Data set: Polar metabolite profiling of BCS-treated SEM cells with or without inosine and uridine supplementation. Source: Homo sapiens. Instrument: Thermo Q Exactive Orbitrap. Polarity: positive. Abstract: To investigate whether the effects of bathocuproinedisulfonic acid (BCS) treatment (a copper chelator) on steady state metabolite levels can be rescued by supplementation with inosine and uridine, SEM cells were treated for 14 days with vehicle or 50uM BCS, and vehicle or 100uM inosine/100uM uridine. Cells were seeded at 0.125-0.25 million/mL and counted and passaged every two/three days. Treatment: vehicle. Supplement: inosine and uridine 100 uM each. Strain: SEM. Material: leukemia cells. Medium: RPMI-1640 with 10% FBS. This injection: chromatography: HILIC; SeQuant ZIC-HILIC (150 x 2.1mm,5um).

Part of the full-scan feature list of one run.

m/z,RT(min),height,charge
828.591,12.01,6.5e4,-
103.058,12.01,4.7e4,-
176.140,12.03,2.5e5,-
464.941,12.03,7.1e4,-
988.514,12.03,4.8e4,-
706.511,12.05,1.5e5,-
987.913,12.05,6.0e4,-
617.822,12.07,2.6e5,-
365.105,12.07,4.6e4,-
230.027,12.09,8.7e4,-
184.082,12.09,7.1e4,-
184.067,12.09,6.4e4,-
262.888,12.09,6.2e4,-
331.002,12.09,4.7e4,-
503.064,12.11,1.1e5,-
334.077,12.11,9.6e4,-
286.055,12.11,9.3e4,-
710.507,12.11,5.1e4,-
184.007,12.11,4.5e4,-
618.574,12.13,5.5e4,-
385.061,12.13,5.5e4,-
536.007,12.13,4.9e4,-
124.041,12.13,4.4e4,-
498.109,12.15,6.4e4,-
250.051,12.15,4.7e4,-
453.087,12.17,8.2e4,-
447.098,12.17,7.6e4,-
411.057,12.17,6.5e4,-
310.310,12.17,4.9e4,-
367.005,12.17,4.7e4,-
451.050,12.19,1.4e5,-
473.032,12.19,1.3e5,-
445.098,12.19,1.2e5,-
475.069,12.19,9.0e4,-
387.076,12.19,4.7e4,-
463.121,12.21,6.2e4,-
446.094,12.23,4.9e5,-
409.059,12.23,1.1e5,-
377.011,12.23,6.6e4,-
988.588,12.23,5.9e4,-
322.295,12.23,4.4e4,-
339.055,12.27,3.2e5,1
386.092,12.27,6.3e4,-
116.071,12.29,8.9e5,1
115.087,12.35,2.3e5,-
70.065,12.35,5.9e4,-
221.003,12.35,5.5e4,-
406.097,12.35,5.4e4,-
243.158,12.35,4.6e4,-
385.037,12.37,1.5e5,-
598.068,12.37,1.2e5,-
405.009,12.39,1.3e5,-
603.024,12.39,7.3e4,-
137.071,12.39,4.7e4,-
345.044,12.41,6.8e4,-
534.131,12.41,5.3e4,-
363.055,12.43,1.9e5,-
988.707,12.43,1.1e5,-
351.055,12.43,1.0e5,-
993.706,12.43,6.4e4,-
401.011,12.43,5.6e4,-
373.037,12.45,1.2e5,-
368.082,12.47,1.5e5,-
988.469,12.47,8.3e4,-
380.082,12.47,7.5e4,-
988.882,12.49,6.9e4,-
347.072,12.51,4.3e5,1
369.054,12.51,9.6e4,-
563.977,12.51,7.9e4,-
586.994,12.53,1.7e5,1
545.965,12.55,2.8e5,1
988.527,12.55,1.3e5,-
988.588,12.55,1.2e5,-
523.998,12.57,9.1e5,1
988.647,12.57,1.6e5,-
988.412,12.57,1.1e5,-
152.057,12.59,8.7e4,-
520.105,12.59,7.0e4,-
562.993,12.59,6.4e4,-
705.795,12.59,6.3e4,-
933.667,12.59,5.1e4,-
567.948,12.61,5.8e4,-
142.086,12.61,5.1e4,-
545.984,12.63,7.5e4,-
933.778,12.65,6.8e4,-
988.766,12.67,1.4e5,-
933.889,12.67,8.8e4,-
988.823,12.69,1.1e5,-
331.029,12.71,2.6e5,1
393.004,12.71,1.7e5,-
386.996,12.71,1.5e5,-
490.971,12.71,7.8e4,-
172.982,12.71,6.9e4,-
621.067,12.71,6.1e4,-
586.106,12.71,4.9e4,-
371.022,12.73,8.4e5,1
161.129,12.73,5.4e5,1
144.102,12.73,2.3e5,-
348.056,12.73,9.0e4,-
988.353,12.75,5.4e4,-
988.707,12.77,9.7e4,-
139.018,12.77,4.4e4,-
157.080,12.81,2.8e5,-
189.179,12.85,8.5e4,-
993.907,12.89,4.8e4,-
234.982,12.93,1.1e5,-
343.027,12.93,6.1e4,-
338.071,12.95,7.2e4,-
377.011,12.99,5.5e4,-
241.154,13.01,4.6e4,-
100.076,13.01,4.4e4,-
188.176,13.03,7.1e5,-
216.632,13.03,5.2e4,-
361.037,13.05,5.0e5,1
246.181,13.05,3.9e5,1
621.819,13.05,7.7e4,-
706.511,13.05,5.8e4,-
339.055,13.07,2.3e5,1
621.568,13.07,1.6e5,-
73.902,13.07,5.7e4,-
710.649,13.07,5.5e4,-
287.059,13.07,4.7e4,-
212.055,13.09,1.8e5,-
129.018,13.09,5.5e4,-
347.072,13.11,7.6e5,1
194.045,13.11,2.1e5,-
258.061,13.11,1.9e5,-
367.134,13.11,1.8e5,-
441.135,13.11,1.4e5,-
369.053,13.11,1.3e5,-
362.029,13.11,1.1e5,-
73.902,13.11,7.9e4,-
714.392,13.11,7.0e4,-
366.040,13.13,4.1e5,1
276.071,13.13,3.9e5,1
286.055,13.13,3.4e5,-
380.129,13.13,3.2e5,1
555.146,13.13,2.4e5,1
714.725,13.13,1.7e5,-
425.140,13.13,1.1e5,-
388.022,13.13,1.0e5,-
687.110,13.13,6.9e4,-
382.014,13.13,6.2e4,-
385.072,13.13,6.1e4,-
407.054,13.13,4.9e4,-
176.034,13.13,4.8e4,-
492.182,13.13,4.8e4,-
353.119,13.13,4.8e4,-
166.050,13.13,4.7e4,-
240.050,13.15,8.4e4,-
344.036,13.15,7.5e4,-
250.051,13.15,5.8e4,-
463.071,13.15,5.1e4,-
464.007,13.17,1.8e5,-
419.082,13.17,1.2e5,-
993.305,13.17,7.0e4,-
344.041,13.17,6.3e4,-
422.035,13.17,5.2e4,-
714.559,13.19,1.5e5,-
779.517,13.21,1.2e5,-
659.902,13.23,6.4e4,-
266.172,13.23,5.5e4,-
857.469,13.23,5.0e4,-
779.335,13.25,5.3e4,-
714.642,13.27,2.2e5,-
714.893,13.27,2.0e5,-
714.475,13.27,1.2e5,3
779.427,13.27,8.6e4,-
779.609,13.27,7.8e4,-
618.323,13.27,6.6e4,-
119.086,13.29,2.1e5,-
348.056,13.29,4.5e4,-
459.074,13.31,5.9e4,-
779.701,13.35,1.0e5,-
137.116,13.37,1.1e5,-
148.116,13.37,9.6e4,-
129.102,13.41,9.8e4,-
84.081,13.41,9.0e4,-
154.124,13.43,2.3e5,-
90.095,13.43,1.3e5,-
714.976,13.43,9.8e4,-
779.791,13.43,7.3e4,-
169.095,13.43,7.3e4,-
191.077,13.43,5.4e4,-
136.100,13.45,1.2e5,-
164.091,13.45,7.5e4,-
154.130,13.45,7.1e4,-
706.368,13.45,5.7e4,-
118.079,13.47,4.8e5,-
177.109,13.47,1.6e5,-
199.091,13.47,9.4e4,-
710.363,13.49,1.7e5,-
659.748,13.49,4.7e4,-
857.369,13.49,4.5e4,-
715.060,13.51,7.6e4,-
214.032,13.53,5.8e4,-
157.074,13.55,4.8e4,-
110.071,13.59,2.2e5,-
164.085,13.59,1.8e5,-
119.086,13.65,1.9e5,-
